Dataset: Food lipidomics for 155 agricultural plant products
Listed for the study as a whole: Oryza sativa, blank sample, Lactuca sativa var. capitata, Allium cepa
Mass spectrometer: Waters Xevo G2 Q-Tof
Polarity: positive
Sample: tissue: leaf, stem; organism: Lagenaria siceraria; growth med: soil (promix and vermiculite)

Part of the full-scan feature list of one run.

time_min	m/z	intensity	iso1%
2.34	151.1218	3.6e2	-
2.35	648.4724	6.8e2	-
2.35	720.4796	5.8e2	-
2.35	128.1087	5.1e2	-
2.36	413.3310	1.0e3	-
2.36	188.9593	9.1e2	-
2.36	149.0238	5.8e2	-
2.36	702.4689	5.1e2	-
2.36	615.3989	3.8e2	-
2.36	169.1397	7.4e2	-
2.36	1083.2114	7.0e2	45
2.36	442.3544	4.8e2	-
2.36	586.4303	4.2e2	-
2.36	111.0897	4.1e2	-
2.36	661.4719	3.2e2	-
2.37	617.4101	1.4e3	-
2.37	407.3115	9.6e2	-
2.37	241.2112	5.4e2	-
2.37	114.0935	3.2e2	-
2.37	447.3047	3.1e2	-
2.38	617.4195	1.2e3	-
2.38	616.4133	1.1e3	-
2.38	647.4664	8.1e2	-
2.38	446.3398	6.7e2	-
2.38	199.1720	5.6e2	-
2.39	660.4635	5.1e2	-
2.39	598.3986	5.8e2	-
2.42	826.5129	1.5e3	58
2.42	190.9580	6.8e2	-
2.44	623.4076	1.2e3	41
2.44	680.4835	5.0e2	-
2.44	482.3211	3.3e2	-
2.45	354.2937	4.2e2	-
2.48	638.4413	1.1e3	-
2.48	188.9589	7.4e2	-
2.48	171.1481	6.8e2	-
2.48	1083.2178	4.1e2	95
2.48	1079.5382	3.7e2	-
2.50	567.3741	8.4e2	-
2.50	156.1404	5.3e2	-
2.50	271.2807	3.9e2	-
2.51	643.4595	5.4e2	-
2.51	283.2564	3.6e2	-
2.53	824.5533	1.2e3	-
2.53	659.4640	5.4e2	-
2.53	814.5129	5.2e2	-
2.53	111.0950	3.9e2	-
2.57	282.2826	4.6e2	-
2.57	1078.9044	4.5e2	-
2.57	678.4637	4.3e2	-
2.60	167.1082	9.4e2	-
2.60	636.4243	9.3e2	-
2.60	690.5079	3.2e2	-
2.62	415.2967	1.5e3	-
2.62	659.4579	1.3e3	-
2.62	581.3945	8.2e2	-
2.62	418.7730	6.8e2	69
2.62	169.1359	5.2e2	-
2.62	822.5117	5.0e2	-
2.66	619.4420	4.8e2	-
2.66	328.3181	4.1e2	-
2.68	149.0251	4.7e2	-
2.68	643.4726	4.1e2	-
2.71	509.3638	1.1e3	-
2.71	301.2170	9.2e2	-
2.71	193.1613	7.2e2	-
2.71	568.4149	5.7e2	-
2.71	605.4489	5.7e2	-
2.71	271.2810	4.4e2	-
2.71	586.4407	3.7e2	-
2.75	617.4235	1.2e3	-
2.75	309.2848	6.9e2	-
2.75	445.3092	4.1e2	-
2.78	604.4467	6.4e2	-
2.78	975.5518	5.3e2	-
2.80	971.6180	5.0e2	-
2.80	125.1096	3.4e2	-
2.82	421.7916	7.4e2	-
2.82	566.3971	6.9e2	-
2.87	385.3288	1.4e3	-
2.87	780.5152	7.6e2	-
2.87	149.0221	4.3e2	-
2.87	227.1628	3.4e2	-
2.87	778.5121	3.3e2	-
2.88	188.9565	6.0e2	-
2.88	199.1675	4.1e2	-
2.90	184.0737	9.0e2	-
2.90	586.4280	7.4e2	-
2.91	421.2689	1.1e3	-
2.91	111.0920	7.0e2	-
2.91	604.4609	5.0e2	-
2.91	411.2754	4.5e2	-
2.94	813.5339	9.9e2	-
2.94	975.5685	6.9e2	-
2.94	310.3090	6.7e2	-
2.94	845.4711	6.3e2	-
2.96	790.5162	8.2e2	-
2.96	851.5979	6.5e2	-
2.96	839.5684	4.2e2	-
2.96	155.1164	3.1e2	-
2.97	627.4598	1.1e3	-
2.97	813.4939	9.6e2	-
2.97	796.5463	9.4e2	-
2.97	831.5013	8.9e2	-
2.97	838.5545	8.4e2	-
2.97	818.5541	8.2e2	-
2.97	866.5939	7.7e2	-
2.97	363.2707	4.8e2	-
2.97	819.5473	4.6e2	-
2.99	381.2987	1.4e3	-
2.99	820.5481	1.0e3	-
2.99	798.5598	8.4e2	-
2.99	811.4852	7.2e2	-
2.99	428.7811	6.7e2	40
2.99	188.9605	6.2e2	-
2.99	795.5187	5.1e2	-
3.00	595.3940	1.3e3	58
3.00	573.4096	1.3e3	54
3.00	794.5292	9.1e2	-
3.00	169.1300	6.7e2	-
3.00	529.4171	3.7e2	-
3.02	147.9300	9.3e2	-
3.02	367.3205	4.5e2	-
3.02	427.3523	4.2e2	-
3.03	566.3769	6.2e2	-
3.03	190.9559	5.7e2	-
3.04	171.1484	1.1e3	-
3.05	434.2939	1.2e3	-
3.05	184.0792	8.6e2	-
3.07	434.3015	1.5e3	-
3.07	419.7809	7.4e2	-
3.07	617.4142	4.8e2	-
3.07	429.8006	3.5e2	-
3.09	184.0704	5.6e2	-
3.09	183.1495	3.8e2	-
3.12	449.3441	7.6e2	-
3.12	798.5797	6.5e2	-
3.12	791.5282	3.9e2	-
3.12	425.2963	3.8e2	-
3.16	814.5453	1.4e3	53
3.16	813.5070	1.4e3	-
3.16	436.3366	1.2e3	-
3.16	972.6338	4.7e2	-
3.19	755.5193	1.1e3	-
3.19	798.5408	6.3e2	-
3.23	796.5583	1.2e3	-
3.23	689.4933	7.0e2	-
3.23	184.0744	6.9e2	-
3.23	800.5409	6.8e2	38
3.23	142.0279	5.3e2	-
3.23	566.4040	4.7e2	-
3.23	1314.7279	3.8e2	-
3.23	207.1613	3.1e2	-
3.27	780.5252	6.7e2	-
3.27	1314.9276	5.4e2	-
3.27	974.6422	5.3e2	-
3.27	690.5091	5.1e2	-
3.30	774.5605	7.7e2	-
3.30	190.9584	6.1e2	-
3.30	434.7865	5.8e2	-
3.30	171.1518	4.5e2	-
3.31	772.5566	9.1e2	-
3.31	824.5551	7.5e2	-
3.31	188.9588	6.0e2	-
3.32	730.5422	1.2e3	-
3.32	688.4905	7.5e2	-
3.33	369.3351	9.9e2	-
3.33	409.3801	7.6e2	-
3.33	606.4802	6.0e2	-
3.33	602.4358	6.0e2	-
3.33	713.4930	5.2e2	-
3.36	772.5473	1.4e3	-
3.36	841.5399	8.4e2	-
3.36	824.5974	6.7e2	-
3.39	392.7737	1.1e3	-
3.39	334.2631	9.3e2	-
3.39	819.5519	4.6e2	-
3.43	820.5362	1.0e3	-
3.43	798.5548	1.0e3	-
3.43	714.5104	9.1e2	-
3.43	778.5255	5.3e2	-
3.45	351.2643	1.0e3	-
3.45	169.1347	8.1e2	-
3.45	598.4755	4.6e2	-
3.47	285.2177	9.0e2	-
3.50	838.5485	1.4e3	-
3.50	337.2730	8.8e2	-
3.50	411.2806	6.4e2	-
3.57	968.6263	1.0e3	-
3.57	774.5441	9.6e2	-
3.57	813.5977	7.1e2	-
3.60	862.5592	1.5e3	-
3.67	410.7722	5.3e2	-
3.71	810.5677	1.2e3	-
3.71	798.5576	6.1e2	-
3.75	1463.9996	1.1e3	-
3.82	814.5540	1.4e3	-
3.82	908.6425	1.4e3	-
3.82	1475.0221	1.0e3	-
3.86	781.3527	1.1e3	-
